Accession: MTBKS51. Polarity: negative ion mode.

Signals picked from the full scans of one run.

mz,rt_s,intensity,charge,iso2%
102.937,947,3.2e1,-,-
951.773,948,2.3e1,-,-
376.727,948,1.1e1,-,-
759.620,948,1.2e1,-,-
1001.263,949,1.8e1,-,-
1048.840,949,1.8e1,-,-
276.789,949,1.8e1,-,-
711.510,949,2.6e1,-,-
1133.871,949,2.1e1,-,-
551.088,949,1.9e1,-,-
197.864,949,1.9e1,-,-
299.787,949,1.6e1,-,-
466.339,949,1.5e1,-,-
125.930,950,4.6e1,-,-
255.233,950,2.9e1,-,-
359.162,950,2.5e1,-,-
981.775,950,2.0e1,-,-
686.487,950,4.5e1,-,-
613.404,950,4.4e1,-,-
274.793,950,3.4e1,-,-
403.168,950,2.8e1,-,-
707.480,951,4.5e1,-,-
283.786,951,2.3e1,-,-
1134.848,951,2.1e1,-,-
381.295,951,2.1e1,-,-
712.510,951,1.9e1,-,-
446.176,951,1.6e1,-,-
202.861,951,1.5e1,-,-
1105.854,951,5.4e1,-,-
980.793,951,3.5e1,-,-
184.863,951,3.4e1,-,-
467.339,951,2.6e1,-,-
174.872,951,2.4e1,-,-
442.168,951,2.1e1,-,-
805.624,952,4.2e1,-,-
713.192,952,3.0e1,-,-
726.498,952,1.5e1,-,-
872.686,952,1.4e1,-,-
234.826,952,1.1e1,-,-
967.799,952,3.2e1,-,-
136.895,952,1.4e1,-,-
1133.840,953,3.1e1,-,-
667.527,953,1.3e1,-,-
222.843,954,2.2e1,-,-
1148.871,954,1.4e1,-,-
670.509,954,2.1e1,-,-
1134.841,955,2.6e1,-,-
338.765,955,9.1e0,-,-
1106.873,955,4.2e1,-,-
118.932,955,2.9e1,-,-
183.862,955,1.5e1,-,-
185.862,955,1.3e1,-,-
707.471,956,4.6e1,-,-
1119.843,956,3.6e1,-,-
915.677,956,2.5e1,-,-
697.494,956,4.2e1,-,-
293.187,956,3.8e1,-,-
806.637,956,2.9e1,-,-
684.505,956,2.7e1,-,-
438.350,956,1.3e1,-,-
396.266,956,1.2e1,-,-
627.443,957,3.9e1,1,-
980.792,957,3.4e1,-,-
118.928,957,2.7e1,-,-
711.513,957,3.2e1,-,-
454.346,958,4.1e1,-,-
479.379,958,2.6e1,-,-
174.866,958,2.1e1,-,-
670.521,958,1.9e1,-,-
763.568,958,1.6e1,-,-
1105.858,958,5.5e1,-,-
272.794,958,2.4e1,-,-
701.542,958,2.3e1,-,-
1147.867,958,1.8e1,-,-
963.791,958,1.8e1,-,-
299.262,958,9.1e0,-,-
201.860,959,4.5e1,-,-
681.450,959,4.4e1,-,-
925.232,959,3.0e1,-,-
102.937,959,2.4e1,-,-
468.320,959,2.4e1,-,-
499.370,959,2.1e1,-,-
452.331,960,3.0e1,-,-
1122.674,960,6.1e0,-,-
1001.252,960,1.5e1,-,-
189.867,960,1.4e1,-,-
217.860,960,1.4e1,-,-
805.629,961,4.7e1,-,-
753.522,961,1.2e1,-,-
741.474,961,2.9e1,-,-
1135.824,961,2.8e1,-,-
691.551,961,1.8e1,-,-
1119.865,962,4.5e1,-,-
198.867,962,2.5e1,-,-
1121.862,962,2.4e1,-,-
145.926,962,1.6e1,-,-
293.182,962,4.6e1,-,-
555.421,962,3.3e1,-,-
325.185,962,2.5e1,-,-
670.507,962,2.5e1,-,-
682.450,962,2.1e1,-,-
184.867,963,4.8e1,-,-
453.344,963,4.1e1,-,-
410.288,963,2.9e1,-,-
713.180,964,3.1e1,-,-
909.718,964,1.7e1,-,-
142.944,964,1.1e1,-,-
276.786,964,1.0e1,-,-
201.863,964,5.2e1,-,-
437.350,964,3.3e1,-,-
701.519,964,1.9e1,-,-
845.627,964,1.2e1,-,-
521.334,965,5.4e1,-,-
572.436,965,4.1e1,-,-
925.249,965,3.2e1,1,-
515.328,965,2.1e1,-,-
682.438,965,1.9e1,-,-
556.420,965,1.5e1,-,-
466.352,966,2.4e1,-,-
951.772,966,2.1e1,-,-
125.931,966,5.0e1,-,-
424.378,966,4.6e1,-,-
931.671,966,1.0e1,-,-
1149.849,967,2.1e1,-,-
1133.851,968,3.5e1,-,-
952.787,968,1.9e1,-,-
234.818,968,1.4e1,-,-
525.391,968,9.3e0,-,-
707.479,968,4.9e1,-,-
967.792,968,3.9e1,-,-
669.511,968,3.4e1,-,-
102.939,968,2.7e1,-,-
708.466,968,1.5e1,-,-
485.286,969,4.6e1,1,-
437.344,969,3.5e1,1,-
183.863,969,1.7e1,-,-
1002.273,969,1.4e1,-,-
113.929,969,5.8e1,-,-
198.870,969,2.2e1,-,-
197.863,969,1.7e1,-,-
383.708,969,1.3e1,-,-
293.178,970,4.2e1,-,-
409.285,970,3.5e1,-,-
466.350,970,3.2e1,-,-
599.425,970,1.3e1,-,-
805.634,971,5.4e1,-,-
915.686,971,3.1e1,-,-
118.934,971,2.1e1,-,-
1090.852,971,1.2e1,-,-
967.811,972,4.0e1,-,-
888.679,972,1.7e1,-,-
272.797,972,1.4e1,-,-
1149.858,972,1.4e1,-,-
453.331,972,3.1e1,-,-
1033.775,972,1.2e1,-,-
409.276,973,3.9e1,-,-
263.169,973,1.7e1,-,-
201.859,973,4.2e1,-,-
216.857,973,3.1e1,-,-
1048.794,973,1.9e1,-,-
234.824,973,1.0e1,-,-
125.935,974,3.6e1,-,-
806.627,974,3.1e1,-,-
952.788,974,1.7e1,-,-
967.793,974,3.9e1,-,-
293.184,974,3.8e1,-,-
981.797,974,3.7e1,-,-
917.683,974,2.0e1,-,-
142.936,974,1.6e1,-,-
1119.847,975,5.8e1,-,-
1147.867,975,2.4e1,-,-
183.860,975,1.2e1,-,-
141.930,975,1.2e1,-,-
118.930,975,2.5e1,-,-
873.680,975,1.3e1,-,-
617.366,976,1.4e1,-,-
925.220,976,3.9e1,-,-
712.518,976,2.5e1,-,-
963.781,976,2.2e1,-,-
667.503,976,1.2e1,-,-
217.854,976,9.1e0,-,-
697.499,977,4.7e1,-,-
479.360,977,3.0e1,-,-
527.453,977,1.1e1,-,-
637.164,977,1.1e1,-,-
114.937,978,2.8e1,-,-
699.512,978,2.3e1,-,-
1441.022,978,1.8e1,-,-
903.673,978,1.7e1,-,-
998.782,978,1.0e1,-,-
293.182,978,5.0e1,-,-
707.472,978,3.8e1,-,-
1149.881,978,1.2e1,-,-
485.287,979,4.2e1,1,-
453.345,979,5.1e1,-,-
1134.861,979,4.5e1,-,-
628.450,979,4.1e1,-,-
964.786,979,2.5e1,-,-
716.497,979,1.2e1,-,-
383.717,979,1.1e1,-,-
